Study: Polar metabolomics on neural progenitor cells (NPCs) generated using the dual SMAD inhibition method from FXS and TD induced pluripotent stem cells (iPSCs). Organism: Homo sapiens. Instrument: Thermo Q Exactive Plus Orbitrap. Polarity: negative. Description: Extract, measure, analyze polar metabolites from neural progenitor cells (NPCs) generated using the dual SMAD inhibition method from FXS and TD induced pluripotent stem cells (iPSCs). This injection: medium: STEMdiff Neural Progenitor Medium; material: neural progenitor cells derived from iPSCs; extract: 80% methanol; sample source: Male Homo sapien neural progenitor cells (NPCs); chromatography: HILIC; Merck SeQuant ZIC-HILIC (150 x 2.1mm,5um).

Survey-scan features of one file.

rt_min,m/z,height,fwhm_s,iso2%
13.05,91.029,3.1e6,9,-
13.05,136.050,2.3e6,39,-
13.12,172.957,3.5e6,60,-
13.12,123.044,2.5e6,209,-
13.15,173.103,9.9e6,24,-
13.15,94.979,6.8e6,75,-
13.15,131.081,1.8e6,23,-
13.22,91.029,2.3e6,9,-
13.36,106.040,1.3e7,22,-
13.36,136.050,1.5e6,7,-
13.70,106.040,1.8e7,6,-
13.70,91.029,3.2e6,22,-
13.72,109.039,6.4e6,55,-
13.72,136.050,2.2e6,25,-
13.72,81.044,1.5e6,110,-
14.11,91.029,2.9e6,33,-
14.11,136.050,2.2e6,20,-
14.13,106.040,1.6e7,12,-
14.35,136.050,1.7e6,7,-
14.59,106.040,1.2e7,9,-
14.59,91.029,2.2e6,14,-
14.73,106.040,1.3e7,7,-
14.81,106.040,1.4e7,4,-
14.97,106.040,2.7e7,9,-
14.97,109.039,9.6e6,6,-
14.97,91.029,4.4e6,19,-
14.97,136.050,3.7e6,16,-
14.97,92.024,3.1e6,27,-
14.97,105.044,2.2e6,42,-
15.05,172.957,1.8e6,58,-
15.12,106.040,1.7e7,9,-
15.36,91.029,4.1e6,9,-
15.60,106.040,1.4e7,4,-
15.65,136.050,3.5e6,27,-
15.84,122.035,4.0e6,12,-
15.84,136.050,3.1e6,13,-
16.03,91.029,5.2e6,59,-
16.03,122.035,5.0e6,9,-
16.03,92.024,3.4e6,43,-
16.03,81.044,2.0e6,103,-
16.18,109.039,1.0e7,51,-
16.18,98.023,2.0e6,104,-
16.18,90.008,1.4e6,30,-
16.35,123.044,2.5e6,23,-
